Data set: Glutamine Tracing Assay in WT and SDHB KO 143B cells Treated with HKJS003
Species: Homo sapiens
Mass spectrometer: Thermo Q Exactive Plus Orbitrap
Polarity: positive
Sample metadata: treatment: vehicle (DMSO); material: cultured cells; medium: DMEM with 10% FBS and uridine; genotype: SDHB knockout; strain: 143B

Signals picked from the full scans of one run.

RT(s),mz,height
73,188.111,2.9e4
74,102.067,2.3e4
74,321.167,2.2e4
74,89.073,1.7e4
76,130.154,1.1e5
76,206.191,2.8e4
76,178.159,1.7e4
77,184.079,2.9e4
77,230.175,2.3e4
77,122.085,2.3e4
77,126.055,2.2e4
77,226.180,2.2e4
77,187.144,1.9e4
79,158.173,2.0e5
79,147.078,2.7e4
79,209.165,1.9e4
80,81.045,2.1e5
80,154.990,6.7e4
80,170.129,2.5e4
80,184.133,2.4e4
80,79.022,2.3e4
80,790.589,2.2e4
80,123.117,2.0e4
80,170.093,2.0e4
80,153.139,1.9e4
82,128.954,2.6e5
82,125.038,2.6e4
82,373.121,2.4e4
82,256.176,2.4e4
82,100.040,2.3e4
82,149.082,2.0e4
82,192.102,1.8e4
82,164.120,1.7e4
83,149.096,1.8e4
85,208.063,2.2e4
85,305.269,1.9e4
85,703.540,1.7e4
85,496.421,1.7e4
86,319.055,2.7e4
86,158.165,2.4e4
86,180.138,2.4e4
86,134.072,1.8e4
86,102.055,1.7e4
86,159.161,1.7e4
88,248.237,2.0e4
88,334.304,1.6e4
89,107.071,2.2e4
89,127.123,2.1e4
89,422.258,2.1e4
89,153.066,1.8e4
89,168.946,1.6e4
91,225.173,4.0e4
91,132.081,2.5e4
91,257.149,2.3e4
91,644.495,2.3e4
91,314.325,2.2e4
91,137.108,1.8e4
92,106.087,2.1e4
92,417.377,2.0e4
92,537.395,2.0e4
92,279.101,1.9e4
92,124.041,1.8e4
93,148.994,3.4e4
93,139.988,3.2e4
93,168.102,2.5e4
93,200.128,2.4e4
93,114.055,2.4e4
95,213.123,3.0e4
95,94.046,2.8e4
95,343.131,2.4e4
95,200.201,2.3e4
96,104.071,3.2e5
96,222.149,2.6e4
96,393.298,2.5e4
96,204.088,2.3e4
96,123.092,2.3e4
96,107.086,1.9e4
96,369.384,1.6e4
98,129.139,2.9e4
98,458.348,2.8e4
98,149.060,2.7e4
98,91.095,2.7e4
98,156.113,2.5e4
98,205.086,2.3e4
98,220.206,2.1e4
98,199.133,2.0e4
98,121.102,1.8e4
98,155.082,1.7e4
99,105.045,9.7e4
101,133.100,2.5e4
101,163.076,2.4e4
101,459.326,2.3e4
101,180.067,2.2e4
101,120.056,2.2e4
101,171.157,2.0e4
101,121.040,2.0e4
101,229.227,1.8e4
101,122.081,1.7e4
102,113.060,2.7e4
102,214.253,2.2e4
102,160.076,2.2e4
102,207.059,1.9e4
102,378.358,1.7e4
104,237.196,2.2e5
104,206.154,1.1e5
104,130.155,5.7e4
104,405.200,3.1e4
104,158.986,3.0e4
104,178.131,2.6e4
104,167.118,2.6e4
104,306.301,2.1e4
104,150.103,1.9e4
104,552.635,1.6e4
105,107.967,7.8e4
105,153.091,3.0e4
105,235.081,2.4e4
105,185.165,2.3e4
105,127.073,1.5e4
107,135.081,2.2e4
107,208.063,1.9e4
108,207.018,3.1e4
110,324.217,2.4e4
111,130.154,7.8e4
111,118.082,4.3e4
111,199.217,4.2e4
112,792.576,3.7e5
112,766.563,2.6e5
112,866.591,1.4e5
112,337.274,1.4e5
112,821.533,8.8e4
112,285.243,8.1e4
112,387.290,6.3e4
112,363.289,6.0e4
114,313.274,4.2e5
114,520.356,3.9e5
114,836.545,2.6e5
114,311.258,2.1e5
114,812.545,1.8e5
114,814.559,1.3e5
114,488.356,1.2e5
114,884.544,1.1e5
114,537.525,1.1e5
114,775.549,1.0e5
114,810.528,1.0e5
114,816.576,6.6e4
114,361.274,6.6e4
114,341.305,5.9e4
114,747.517,4.3e4
114,196.133,3.3e4
115,790.562,4.6e5
115,762.530,4.6e5
115,902.576,3.7e5
115,788.546,3.7e5
115,577.520,3.2e5
115,625.520,3.2e5
115,603.536,2.9e5
115,605.551,1.8e5
115,575.504,1.5e5
115,492.324,1.5e5
115,531.408,1.4e5
115,885.548,1.4e5
115,887.564,1.3e5
115,84.507,1.3e5
115,364.342,1.1e5
115,599.504,1.1e5
115,475.298,1.0e5
115,460.294,1.0e5
115,420.293,9.6e4
115,774.542,9.4e4
115,601.520,9.3e4
115,515.413,6.4e4
115,930.607,6.1e4
117,750.543,4.6e5
117,880.589,2.5e5
117,752.559,2.3e5
117,538.520,2.1e5
117,740.522,1.9e5
117,722.511,1.8e5
117,532.440,1.7e5
117,84.619,1.6e5
117,776.554,1.5e5
117,878.572,1.3e5
117,91.055,1.2e5
117,536.504,1.1e5
117,380.337,1.0e5
117,520.510,1.0e5
117,330.246,1.0e5
117,852.557,9.5e4
117,738.506,9.4e4
117,518.494,8.1e4
117,319.285,6.4e4
118,856.585,3.6e5
118,167.034,2.1e5
118,716.523,2.1e5
118,89.842,1.9e5
118,794.569,1.9e5
118,84.396,1.8e5
118,81.506,1.6e5
118,121.029,1.3e5
118,429.373,1.2e5
